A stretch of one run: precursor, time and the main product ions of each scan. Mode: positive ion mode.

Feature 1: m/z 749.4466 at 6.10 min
strong (>30%): 185.127 226.118
medium (5-30%): 115.089 140.107 186.129 198.121 214.146 227.125 300.170 309.157 310.155 327.166 328.165 749.437

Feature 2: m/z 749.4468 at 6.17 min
strong (>30%): 185.128 226.118
medium (5-30%): 102.052 115.088 140.104 187.141 198.120 212.104 283.143 309.152 327.158 382.293 622.027 700.419

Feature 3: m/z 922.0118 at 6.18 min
strong (>30%): 922.008
weak (<5%): 105.071 194.994 202.983 277.101 301.145 305.209 311.154 315.184 328.301 427.233 644.022 792.966 837.867

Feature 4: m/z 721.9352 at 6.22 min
strong (>30%): 115.087 226.119 396.313
medium (5-30%): 102.057 187.143 198.126 201.123 230.105 231.094 327.166 368.312 397.305 558.296 663.355

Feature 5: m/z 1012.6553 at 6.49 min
strong (>30%): 227.174 328.208 441.289 442.297 554.378 685.450
medium (5-30%): 199.179 229.117 245.184 329.211 360.213 555.378 653.450 686.450

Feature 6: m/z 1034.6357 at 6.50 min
strong (>30%): 1034.632
medium (5-30%): 229.113 245.195 288.798 328.196 438.225 455.289 594.335 685.446 707.435 790.453 791.467 921.560 922.557

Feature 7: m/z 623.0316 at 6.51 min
strong (>30%): 477.987 540.005 558.017 623.032
medium (5-30%): 287.947 289.944 331.955 351.960 393.969 413.977 415.972 455.985 475.993 541.009

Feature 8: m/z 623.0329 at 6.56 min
strong (>30%): 477.992 540.007 558.018 623.034
medium (5-30%): 289.945 331.953 351.960 393.969 413.977 415.972 455.990 475.994 478.991 541.014

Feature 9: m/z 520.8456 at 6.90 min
strong (>30%): 102.057 199.179 201.123 226.219 227.174 328.191 356.239
medium (5-30%): 132.099 185.164 245.187 328.244 357.246 441.274 469.323

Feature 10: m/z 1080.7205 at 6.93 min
strong (>30%): 342.227 441.270 455.312 456.316 568.395 1080.725
medium (5-30%): 186.150 227.173 299.238 326.241 328.186 343.229 414.261 667.466

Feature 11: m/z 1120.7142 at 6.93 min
strong (>30%): 1120.712
medium (5-30%): 192.956 441.262 608.346 628.364 706.471 708.446 732.483 779.481 780.498 804.469 889.555 939.433 1048.657

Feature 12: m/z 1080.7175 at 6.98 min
strong (>30%): 227.176 328.184 342.225 441.268 442.290 455.311 456.314 568.402 1080.714
medium (5-30%): 186.152 199.182 314.231 343.231 667.453

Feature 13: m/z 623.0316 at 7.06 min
strong (>30%): 477.989 540.007 558.019 623.034
medium (5-30%): 289.941 331.953 351.959 393.968 413.976 415.972 455.989 457.985 475.994 541.011

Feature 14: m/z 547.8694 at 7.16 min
strong (>30%): 102.057 186.149 199.182 201.125 215.102 226.215 227.177 328.186 328.250 356.242 414.259 513.327
medium (5-30%): 342.204 441.271

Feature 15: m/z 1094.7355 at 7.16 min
strong (>30%): 227.175 356.243 441.272 469.329 470.332 582.411 1094.750
medium (5-30%): 186.148 299.228 328.185 357.243 414.263 442.276 681.484

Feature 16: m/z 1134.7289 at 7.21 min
strong (>30%): 1134.721
medium (5-30%): 463.250 470.321 779.484 780.494 818.486 819.491 1016.631 1062.685
weak (<5%): 356.244 469.323 781.503 820.488 820.529

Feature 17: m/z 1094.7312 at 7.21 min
strong (>30%): 328.188 356.244 441.272 469.327 582.414 1094.736
medium (5-30%): 186.150 227.176 357.242 414.259 442.276 470.332 681.481 1060.590

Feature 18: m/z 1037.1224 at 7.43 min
strong (>30%): 1032.650 1033.649
medium (5-30%): 227.173 441.272 568.406 572.357 685.451 686.450 703.404 1008.662 1009.653 1030.645 1031.640 1034.646

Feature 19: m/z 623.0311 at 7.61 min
strong (>30%): 477.989 540.006 558.017 623.032
medium (5-30%): 289.942 331.952 351.958 393.969 413.976 415.970 455.987 457.984 475.992 541.011

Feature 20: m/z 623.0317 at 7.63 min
strong (>30%): 477.989 540.006 558.016 623.030
medium (5-30%): 289.945 331.955 351.957 393.969 413.975 415.972 455.987 457.982 475.991 541.007

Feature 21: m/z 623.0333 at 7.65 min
strong (>30%): 477.990 540.006 558.016 623.032
medium (5-30%): 289.943 331.952 351.957 353.952 393.970 413.976 415.969 455.988 475.993 541.009

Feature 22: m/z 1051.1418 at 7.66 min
strong (>30%): 1046.665 1047.671
medium (5-30%): 227.177 441.274 469.334 685.449 1022.681 1023.671 1044.643 1045.661 1048.672
weak (<5%): 338.233 526.353 686.470

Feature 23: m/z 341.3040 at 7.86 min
strong (>30%): 341.301
medium (5-30%): 95.085 109.103 137.129 139.111 267.262 285.279 286.276
weak (<5%): 97.106 113.080 135.114 211.145 237.116

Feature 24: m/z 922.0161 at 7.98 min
strong (>30%): 922.013
medium (5-30%): 203.031 371.157 382.307 389.115 523.472 525.489 531.187 551.503

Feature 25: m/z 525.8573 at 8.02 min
strong (>30%): 199.181 201.123 227.177 328.183
medium (5-30%): 102.058 185.166 200.183 213.161 229.121 245.183 329.191 342.203 366.262 441.272

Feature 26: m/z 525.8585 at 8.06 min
strong (>30%): 199.181 201.123 213.160 227.174 229.118 237.219 328.186 366.261
medium (5-30%): 200.187 342.199 360.212 384.266 441.267 455.289

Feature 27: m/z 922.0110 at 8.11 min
strong (>30%): 922.012
medium (5-30%): 95.090 211.051 283.115 301.112 301.267 381.293 412.850 436.077 523.468 543.371 545.011 551.503 790.005

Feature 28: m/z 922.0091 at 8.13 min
strong (>30%): 922.012
medium (5-30%): 237.121 285.821 297.141 307.958 523.464 525.479 551.497 566.958 606.636 677.957
weak (<5%): 209.188 284.810 391.210

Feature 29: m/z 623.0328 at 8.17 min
strong (>30%): 477.991 540.005 558.018 623.033
medium (5-30%): 289.943 331.951 351.961 393.970 413.976 415.972 455.986 457.982 475.992 541.011

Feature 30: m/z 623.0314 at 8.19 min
strong (>30%): 477.990 540.007 558.017 623.033
medium (5-30%): 289.944 290.927 331.953 351.961 393.971 413.976 415.973 455.987 475.994 541.006

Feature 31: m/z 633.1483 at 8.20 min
strong (>30%): 633.148
medium (5-30%): 223.065 224.063 225.052 285.010 287.011 299.065 301.061 355.068 356.071 357.070 358.074 360.030 371.102

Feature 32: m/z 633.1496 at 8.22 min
strong (>30%): 633.154
medium (5-30%): 223.068 285.009 299.061 301.059 305.015 355.079 356.061 357.061 358.067 359.040 360.022 361.019 427.313

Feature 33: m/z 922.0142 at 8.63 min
strong (>30%): 922.012
medium (5-30%): 107.968 109.102 121.105 124.082 207.125 235.101 434.071 445.214 471.235 483.255 492.227 709.163 789.979

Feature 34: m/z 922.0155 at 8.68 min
strong (>30%): 922.012
medium (5-30%): 164.066 179.064 216.102 284.818 305.201 365.124 369.792 443.182 523.467 524.476 545.961 697.367 708.104

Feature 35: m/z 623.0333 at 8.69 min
strong (>30%): 477.989 540.005 558.017 623.030
medium (5-30%): 289.942 331.952 351.961 393.968 413.978 415.973 455.986 457.982 475.993 541.012

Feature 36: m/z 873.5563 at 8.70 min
strong (>30%): 873.558
medium (5-30%): 285.244 631.333 645.338
weak (<5%): 146.910 190.896 207.136 207.209 311.148 352.727 365.099 510.469 632.334 646.345

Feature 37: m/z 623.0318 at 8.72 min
strong (>30%): 477.988 540.007 623.031
medium (5-30%): 289.943 331.953 351.960 393.969 413.977 415.969 455.986 475.994 478.986 541.008 558.015

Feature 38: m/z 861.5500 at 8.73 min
strong (>30%): 415.172 471.239 527.299
medium (5-30%): 149.061 163.109 219.170 267.125 416.174 417.187 472.230 528.300 563.222 619.299 675.355

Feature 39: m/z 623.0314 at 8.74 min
strong (>30%): 477.991 540.006 558.019 623.031
medium (5-30%): 289.943 331.953 351.958 393.969 413.977 415.972 455.985 457.982 475.993 541.012

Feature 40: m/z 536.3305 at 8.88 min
strong (>30%): 253.043 282.279 309.104 365.168
medium (5-30%): 254.041 271.052 283.280 310.108 327.121 366.170 421.230 422.228
weak (<5%): 365.103 499.275

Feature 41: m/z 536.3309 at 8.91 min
strong (>30%): 253.040 282.276 309.104 365.166
medium (5-30%): 254.047 271.053 281.292 283.276 299.306 300.318 310.100 327.112 366.172 421.233

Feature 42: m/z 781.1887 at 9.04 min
strong (>30%): 355.067 781.188
medium (5-30%): 223.063 225.061 285.016 299.061 300.064 301.059 356.070 357.066 358.060 359.025 360.030 361.027

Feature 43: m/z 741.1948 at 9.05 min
strong (>30%): 167.056 239.090 299.063 300.062 359.028
medium (5-30%): 198.969 225.041 301.061 344.975 345.974 355.068 360.028 361.032 415.043

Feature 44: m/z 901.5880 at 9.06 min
strong (>30%): 901.588
medium (5-30%): 645.345
weak (<5%): 299.256 300.259 313.271 314.272 347.086 537.480 538.490 539.492 631.328 646.346 659.364 660.364

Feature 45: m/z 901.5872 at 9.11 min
strong (>30%): 901.585
medium (5-30%): 645.347 659.358
weak (<5%): 190.907 193.198 299.258 300.259 313.272 538.489 539.491 631.326 646.356 660.353 673.347

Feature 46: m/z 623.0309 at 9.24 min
strong (>30%): 477.989 540.006 558.018 623.032
medium (5-30%): 289.942 331.952 351.961 393.970 413.977 415.975 455.990 457.985 475.995 541.011

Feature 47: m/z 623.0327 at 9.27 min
strong (>30%): 477.989 540.006 558.018 623.032
medium (5-30%): 289.940 291.939 331.953 351.960 393.968 413.981 415.971 455.987 475.992 541.007

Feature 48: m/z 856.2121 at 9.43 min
strong (>30%): 357.071 856.206
medium (5-30%): 224.061 285.009 286.008 299.061 301.053 355.070 356.069 359.026 360.030 361.024 372.094 431.081

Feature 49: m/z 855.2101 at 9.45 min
strong (>30%): 355.068 855.206
medium (5-30%): 167.053 223.066 225.043 299.060 301.060 356.070 357.069 358.071 359.029 360.028 361.027 371.101

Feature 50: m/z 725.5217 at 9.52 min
strong (>30%): 469.282 725.523
medium (5-30%): 169.048 270.009 313.235 313.277 381.198 470.300 483.296 495.270 497.304 498.309 685.424 686.431

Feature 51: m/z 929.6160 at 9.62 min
strong (>30%): 929.618
medium (5-30%): 204.079 645.338 687.404 688.386
weak (<5%): 197.080 238.987 251.120 269.910 300.265 393.145 591.992 646.336 659.356

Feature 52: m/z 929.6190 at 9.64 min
strong (>30%): 929.619
medium (5-30%): 279.124 300.269 461.358 645.335 687.413
weak (<5%): 145.053 163.071 177.166 209.084 243.065 367.204 451.882 468.218

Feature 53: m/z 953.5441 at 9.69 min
strong (>30%): 163.113 415.174 563.225 564.227 619.292 675.354 731.416
medium (5-30%): 205.123 471.238 565.238 620.300 621.300 676.355 732.414

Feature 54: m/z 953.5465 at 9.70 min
strong (>30%): 163.109 563.225 564.230 619.286 675.345 731.424
medium (5-30%): 107.052 149.058 205.127 415.173 471.240 620.287 676.353 732.416

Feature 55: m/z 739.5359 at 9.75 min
strong (>30%): 739.534
medium (5-30%): 110.107 123.116 197.082 198.972 209.085 223.098 301.204 313.270 483.286 484.300 497.317 498.312 569.373

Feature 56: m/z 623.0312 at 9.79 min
strong (>30%): 393.969 477.990 540.007 558.018 623.032
medium (5-30%): 289.939 290.924 291.936 331.953 351.960 413.977 415.973 455.986 475.996

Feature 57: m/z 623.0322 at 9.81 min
strong (>30%): 455.986 475.991 477.987 540.007 558.014 623.032
medium (5-30%): 289.941 333.947 351.963 393.965 395.973 413.978 415.972 541.002

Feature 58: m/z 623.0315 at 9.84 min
strong (>30%): 393.972 477.989 540.005 558.018 623.033
medium (5-30%): 289.938 329.956 331.952 395.965 413.977 415.971 455.989 475.993 541.008

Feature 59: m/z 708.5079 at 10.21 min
strong (>30%): 495.267 496.272 551.330 552.328 607.390 608.397 663.455
medium (5-30%): 325.119 351.190 439.203 440.206 553.330 609.399 664.463

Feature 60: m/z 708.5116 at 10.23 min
strong (>30%): 495.265 496.266 551.329 552.330 607.391 663.455
medium (5-30%): 439.202 440.203 497.274 553.343 608.397 609.398 664.455 665.461

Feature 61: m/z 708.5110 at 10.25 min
strong (>30%): 495.264 551.327 552.329 607.389 608.392 663.451
medium (5-30%): 439.202 440.204 496.269 497.270 553.333 609.396 664.455
weak (<5%): 665.459

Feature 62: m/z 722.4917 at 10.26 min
strong (>30%): 495.265 551.328 685.434
medium (5-30%): 439.201 496.267 552.331 607.389 608.393 663.453 664.458 686.438

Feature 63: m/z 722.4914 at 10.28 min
strong (>30%): 495.266 551.328 685.436
medium (5-30%): 439.202 496.268 552.331 607.391 608.394 663.451 686.439
weak (<5%): 664.456

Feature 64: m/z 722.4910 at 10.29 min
strong (>30%): 495.266 685.436
medium (5-30%): 439.203 496.271 551.326 552.334 607.390 608.394 663.451 664.458
weak (<5%): 686.443

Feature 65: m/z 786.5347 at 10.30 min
strong (>30%): 124.088
medium (5-30%): 125.091 495.269 551.334 563.472 607.394
weak (<5%): 125.071 560.518

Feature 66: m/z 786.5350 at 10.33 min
strong (>30%): 124.087
medium (5-30%): 123.062 123.095 125.084 306.150 342.706 355.139 370.114 439.195 451.021 495.260 551.338 563.470 607.399

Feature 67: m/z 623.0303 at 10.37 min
strong (>30%): 477.986 540.006 558.016 623.026
medium (5-30%): 99.999 184.889 289.943 393.970 413.978 415.979 455.986 475.992 539.951 621.401

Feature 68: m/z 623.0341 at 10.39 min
strong (>30%): 539.999 623.034
medium (5-30%): 265.109 329.956 331.950 351.953 353.954 455.987 475.994 477.989 558.010 559.517 563.463 621.414

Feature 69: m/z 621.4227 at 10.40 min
strong (>30%): 393.974 477.987 540.010
medium (5-30%): 333.944 413.968 415.971 455.989 475.994 493.998 495.998 541.015 558.018 563.460 564.476

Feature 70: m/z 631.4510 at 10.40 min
strong (>30%): 563.464 564.475
medium (5-30%): 190.050 191.066 197.082 216.038 259.053 271.162 307.219 323.142 327.114 335.119 563.370 565.471

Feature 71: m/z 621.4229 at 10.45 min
strong (>30%): 477.990 540.007 558.021 559.513 560.516
medium (5-30%): 289.926 291.939 331.956 351.965 353.970 393.969 455.990 541.009 561.520

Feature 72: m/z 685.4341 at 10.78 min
strong (>30%): 685.435
medium (5-30%): 132.986 245.070
weak (<5%): 100.958 165.114 182.091 184.976 205.082 238.894 295.151 375.236 560.519 599.493 683.617

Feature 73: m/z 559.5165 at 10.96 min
strong (>30%): 559.521
medium (5-30%): 101.067 121.063 122.985 137.056 211.067 223.096 225.109 251.108 257.122 368.948 374.087 389.205 391.092

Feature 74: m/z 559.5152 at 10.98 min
strong (>30%): 559.523
medium (5-30%): 137.057 197.078 209.078 216.924 223.062 226.946 245.058 259.133 302.105 367.176 443.924 456.277 557.499

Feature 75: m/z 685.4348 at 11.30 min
strong (>30%): 685.431
medium (5-30%): 151.139 158.963 165.046 191.068 223.091 225.105 265.104 275.026 296.136 297.134 311.015 411.200 415.176

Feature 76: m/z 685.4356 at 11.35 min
strong (>30%): 685.432
medium (5-30%): 123.049 142.093 158.963 226.951 235.129 237.106 253.109 274.104 291.160 353.109 441.172 486.219 615.589

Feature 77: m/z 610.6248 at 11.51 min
strong (>30%): 282.277 310.308
medium (5-30%): 281.294 283.281 299.305 309.326 311.316 327.336 328.343 565.568
weak (<5%): 300.304

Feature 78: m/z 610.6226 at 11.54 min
strong (>30%): 282.277 310.309 327.339
medium (5-30%): 281.293 283.282 299.304 300.306 309.322 311.315 565.571
weak (<5%): 328.336 566.574

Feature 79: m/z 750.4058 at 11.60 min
strong (>30%): 709.380 710.382 711.377
medium (5-30%): 712.380
weak (<5%): 713.385

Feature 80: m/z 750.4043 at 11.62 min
strong (>30%): 709.377 710.384 711.376
medium (5-30%): 710.319 711.319 712.381
weak (<5%): 713.382

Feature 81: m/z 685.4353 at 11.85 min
strong (>30%): 685.434
medium (5-30%): 119.955 121.068 164.925 175.032 226.953 233.089 280.903 289.134 291.046 316.953 347.151 467.118 619.517

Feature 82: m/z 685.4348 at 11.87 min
strong (>30%): 685.437
medium (5-30%): 137.059 162.046 172.016 176.049 178.070 221.148 225.109 226.953 237.175 273.151 313.047 381.186 619.518

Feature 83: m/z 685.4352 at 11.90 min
strong (>30%): 685.434
medium (5-30%): 101.070 132.987 158.969 165.041 184.987 264.118 301.201 311.051 380.992 423.207 480.982 619.533 630.482

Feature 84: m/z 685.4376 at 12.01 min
strong (>30%): 619.530 685.437
medium (5-30%): 158.966 203.034 211.084 232.128 289.123 295.110 319.180 325.134 337.118 341.096 620.527 620.565

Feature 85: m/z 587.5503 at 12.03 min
strong (>30%): 587.547
medium (5-30%): 158.965 209.039 209.078 237.107 283.111 585.335
weak (<5%): 173.079 184.872 217.076 246.150 267.096 297.063 519.260

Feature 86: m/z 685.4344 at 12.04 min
strong (>30%): 619.532 685.433
medium (5-30%): 169.051 170.028 175.036 211.098 221.117 235.112 251.066 273.035 301.212 356.234 395.223 620.544

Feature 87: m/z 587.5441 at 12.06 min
strong (>30%): 587.546
medium (5-30%): 119.004 121.066 123.039 161.021 207.061 212.976 254.997 257.973 282.991 317.204 323.150 451.186 585.337

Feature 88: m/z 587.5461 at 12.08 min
strong (>30%): 587.545
medium (5-30%): 107.968 147.892 177.169 184.891 184.978 191.027 197.075 219.034 238.114 309.155 315.180 333.121 543.374

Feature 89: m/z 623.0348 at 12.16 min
strong (>30%): 477.986 540.006 558.015 623.033
medium (5-30%): 289.943 290.933 329.954 351.967 393.973 413.979 455.994 457.978 475.992 542.023

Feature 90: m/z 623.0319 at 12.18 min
strong (>30%): 393.968 413.973 477.985 540.006 558.013 623.033
medium (5-30%): 289.943 331.946 351.956 415.976 416.960 455.984 475.992 541.005

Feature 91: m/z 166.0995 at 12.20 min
strong (>30%): 124.087
medium (5-30%): 108.053 110.096 123.093 125.085 135.083 139.122 147.090 148.047 148.061 148.088 149.076
weak (<5%): 164.098 164.143

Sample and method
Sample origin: Bacillus subtilis
MS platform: maXis
Sample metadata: genotype: morphotype S; strain: EA-CB0015
Title: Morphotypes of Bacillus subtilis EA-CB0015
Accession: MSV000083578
